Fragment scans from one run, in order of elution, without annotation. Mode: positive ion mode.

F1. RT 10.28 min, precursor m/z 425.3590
ProductMz: 142.9946; 168.1021; 172.9899; 173.0213; 187.0094; 187.1127; 190.8975; 194.1270; 203.0171; 215.1418; 219.1164; 249.1918; 262.2164; 278.1227; 334.1772; 380.3503; 423.2638; 425.3577
RelativeIntensity: 9; 9; 9; 10; 8; 13; 8; 8; 8; 9; 8; 9; 9; 9; 9; 8; 9; 100

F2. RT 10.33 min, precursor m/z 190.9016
ProductMz: 91.0527; 103.0545; 105.0435; 107.0660; 108.9168; 109.0607; 112.0759; 119.0491; 120.0611; 122.1010; 134.0610; 145.0556; 145.0723; 146.0578; 150.0851; 162.0369; 172.0447; 189.1028
RelativeIntensity: 29; 12; 8; 17; 8; 11; 8; 100; 11; 14; 11; 11; 11; 15; 11; 12; 9; 9

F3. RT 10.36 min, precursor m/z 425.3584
ProductMz: 93.0720; 109.1030; 144.0822; 155.0692; 158.9920; 167.0135; 170.0611; 181.1277; 204.1739; 225.1209; 245.1261; 258.1699; 271.1621; 292.2093; 338.8113; 380.0748; 411.9343; 425.3582
RelativeIntensity: 17; 15; 11; 11; 10; 15; 10; 17; 12; 11; 13; 13; 12; 13; 11; 11; 11; 100

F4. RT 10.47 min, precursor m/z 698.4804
ProductMz: 91.0562; 115.1125; 173.1511; 175.1324; 181.9474; 234.1268; 252.9872; 265.0145; 277.2350; 321.1099; 334.0064; 451.1775; 485.0700; 530.1794; 551.2927; 571.4394; 660.4756; 698.4884
RelativeIntensity: 9; 16; 17; 10; 9; 8; 8; 10; 8; 9; 9; 8; 8; 9; 8; 8; 9; 100

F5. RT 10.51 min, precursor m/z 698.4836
ProductMz: 109.0974; 115.1139; 181.9501; 183.9504; 185.1358; 190.9011; 193.1506; 214.0062; 221.1454; 244.0382; 287.1821; 290.9706; 342.7856; 371.2395; 395.2458; 484.2298; 684.4642; 698.4828
RelativeIntensity: 8; 7; 7; 7; 9; 11; 7; 7; 8; 8; 9; 9; 9; 7; 7; 8; 7; 100

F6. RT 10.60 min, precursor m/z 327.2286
ProductMz: 115.0606; 117.9598; 118.9674; 133.1077; 133.9737; 145.1011; 173.0370; 189.1247; 210.8831; 233.8979; 235.8942; 243.8818; 252.1565; 284.2962; 312.1405; 325.1823; 325.2137; 327.2279
RelativeIntensity: 6; 5; 6; 5; 4; 4; 5; 4; 7; 6; 4; 5; 6; 5; 5; 6; 18; 100

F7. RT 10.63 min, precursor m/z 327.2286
ProductMz: 98.9648; 117.9614; 150.0251; 153.1299; 176.0597; 189.0127; 193.8779; 197.0125; 209.1347; 214.1081; 228.8934; 230.8574; 230.8869; 233.8987; 253.9051; 256.8820; 325.2133; 327.2270
RelativeIntensity: 5; 4; 4; 4; 4; 5; 5; 4; 4; 5; 6; 4; 4; 5; 5; 10; 13; 100

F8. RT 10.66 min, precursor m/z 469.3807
ProductMz: 149.0909; 169.0777; 181.0584; 184.9871; 195.0698; 237.0527; 267.0896; 287.1729; 288.1710; 297.1067; 300.8866; 301.0177; 304.1087; 338.1607; 344.2188; 347.0088; 359.1886; 469.3838
RelativeIntensity: 4; 6; 4; 4; 4; 4; 5; 18; 5; 4; 4; 4; 4; 6; 4; 5; 5; 100

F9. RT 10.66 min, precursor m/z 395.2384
ProductMz: 90.9766; 105.0721; 134.0943; 150.0463; 168.9175; 170.9983; 175.0220; 183.1502; 211.1437; 215.0544; 233.1237; 271.1133; 349.2328; 353.1772; 377.3056; 378.3179; 393.2766; 393.3177
RelativeIntensity: 47; 42; 68; 52; 39; 55; 44; 55; 75; 42; 52; 40; 100; 40; 41; 42; 42; 44

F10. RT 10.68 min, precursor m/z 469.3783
ProductMz: 81.0694; 100.9746; 104.9698; 153.0044; 215.2497; 219.0370; 257.1172; 272.1321; 277.0200; 287.1736; 299.1204; 329.1708; 344.1929; 400.9150; 431.2299; 466.5213; 467.3899; 469.3827
RelativeIntensity: 6; 8; 8; 6; 6; 5; 7; 7; 6; 9; 6; 8; 8; 6; 6; 13; 7; 100

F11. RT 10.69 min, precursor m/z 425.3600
ProductMz: 107.0311; 111.1206; 118.9691; 154.0216; 158.0414; 159.0350; 159.0776; 163.9963; 173.9915; 174.9929; 177.0871; 184.0502; 184.9925; 189.0157; 270.1062; 301.1418; 316.1215; 425.3583
RelativeIntensity: 12; 14; 11; 11; 12; 12; 12; 15; 12; 12; 11; 13; 13; 19; 11; 13; 11; 100

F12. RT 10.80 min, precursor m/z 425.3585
ProductMz: 98.9792; 133.1054; 143.0850; 145.0147; 170.9892; 172.9919; 173.0107; 174.9889; 176.9787; 177.0105; 185.0086; 188.0302; 189.0065; 192.0142; 193.0015; 257.0440; 343.1895; 425.3586
RelativeIntensity: 11; 11; 11; 10; 17; 16; 16; 24; 11; 10; 17; 10; 20; 10; 15; 10; 10; 100

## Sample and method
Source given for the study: environmental samples
MS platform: maXis
Study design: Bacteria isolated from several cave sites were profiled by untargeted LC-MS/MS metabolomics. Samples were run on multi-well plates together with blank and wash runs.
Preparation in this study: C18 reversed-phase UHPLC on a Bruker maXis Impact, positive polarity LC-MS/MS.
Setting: cave
Material: bacterial isolate
Data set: Cave Bacteria Metabolic Profiling
Keywords: Cave Bacteria
MassIVE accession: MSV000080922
